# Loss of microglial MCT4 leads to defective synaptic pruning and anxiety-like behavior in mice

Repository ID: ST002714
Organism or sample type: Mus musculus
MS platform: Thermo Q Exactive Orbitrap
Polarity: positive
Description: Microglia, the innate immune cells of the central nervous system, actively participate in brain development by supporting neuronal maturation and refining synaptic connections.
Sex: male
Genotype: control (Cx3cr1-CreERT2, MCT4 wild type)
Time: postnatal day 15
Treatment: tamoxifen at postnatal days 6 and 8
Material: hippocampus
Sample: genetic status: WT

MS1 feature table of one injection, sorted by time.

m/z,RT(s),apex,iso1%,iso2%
428.028,47,9.7e4,-,-
170.033,47,8.5e4,-,-
267.989,47,7.7e4,-,-
139.076,47,7.2e4,-,-
235.960,47,7.1e4,-,-
372.040,47,6.7e4,-,-
500.951,47,6.5e4,-,-
128.987,47,6.0e4,-,-
242.935,47,5.2e4,-,-
141.994,47,4.2e4,-,-
146.981,47,1.9e5,-,-
239.936,47,1.5e5,-,-
182.977,47,8.1e4,-,-
186.993,47,5.5e4,-,-
91.006,47,5.3e4,-,-
211.941,48,3.6e5,-,-
229.975,48,2.7e5,-,-
214.003,48,2.5e5,-,-
235.031,48,1.9e5,-,-
230.010,48,1.4e5,-,-
288.942,48,1.3e5,-,-
115.964,48,9.9e4,-,-
242.536,48,8.5e4,-,-
328.916,48,8.3e4,-,-
222.023,48,6.6e4,-,-
180.045,48,5.3e4,-,-
195.968,48,3.4e5,-,-
222.504,48,2.2e5,26,-
444.000,48,2.2e5,-,-
214.518,48,1.4e5,-,-
331.915,48,1.2e5,-,-
271.916,48,9.5e4,-,-
393.018,48,9.3e4,-,-
76.076,48,9.3e4,-,-
190.988,48,8.0e4,-,-
448.979,48,7.9e4,-,-
351.059,48,9.1e4,-,-
560.079,48,7.4e4,-,-
173.523,49,2.0e5,-,-
362.011,49,1.9e5,-,-
233.059,49,8.5e4,-,-
182.528,49,8.4e4,-,-
311.090,49,7.2e4,-,-
194.036,49,2.8e5,-,-
310.096,49,2.1e5,-,-
308.110,49,1.1e5,-,-
308.073,49,1.1e5,-,-
308.106,49,1.0e5,-,-
537.058,49,7.0e4,-,-
459.987,49,6.3e4,-,-
373.086,50,2.4e5,-,-
123.060,50,2.2e5,-,-
246.019,50,2.0e5,-,-
138.043,50,1.5e5,-,-
524.103,50,1.4e5,-,-
181.006,50,1.2e5,-,-
183.986,50,1.1e5,-,-
156.518,50,1.0e5,-,-
353.006,50,1.0e5,-,-
274.972,50,1.0e5,-,-
231.029,50,9.9e4,-,-
578.022,50,8.8e4,-,-
228.991,50,8.4e4,-,-
190.003,50,8.3e4,-,-
283.962,50,8.0e4,-,-
613.160,50,8.0e4,-,-
157.086,50,5.9e4,-,-
405.023,50,5.9e5,-,-
133.032,50,5.0e5,-,-
213.019,50,4.8e5,-,-
389.050,50,3.5e5,-,-
203.996,50,3.4e5,-,-
327.952,50,2.7e5,-,-
170.013,50,2.7e5,-,-
225.016,50,2.7e5,-,-
297.962,50,2.1e5,-,-
136.005,50,1.8e5,-,-
149.033,50,1.6e5,-,-
218.024,50,1.6e5,-,-
318.999,50,1.4e5,-,-
220.507,50,1.4e5,-,-
199.017,50,1.3e5,-,-
152.002,50,1.3e5,-,-
295.066,50,1.3e5,-,-
296.056,50,1.2e5,-,-
242.502,50,1.2e5,-,-
368.978,50,1.2e5,-,-
260.008,50,1.2e5,-,-
104.053,50,1.2e5,-,-
304.034,50,1.0e5,-,-
311.979,50,1.0e5,-,-
427.005,50,1.0e5,-,-
312.028,50,1.0e5,-,-
269.006,50,9.7e4,-,-
301.034,50,9.6e4,-,-
395.067,50,9.3e4,-,-
113.960,50,9.0e4,-,-
281.529,50,8.3e4,-,-
326.016,50,8.2e4,-,-
208.999,50,8.1e4,-,-
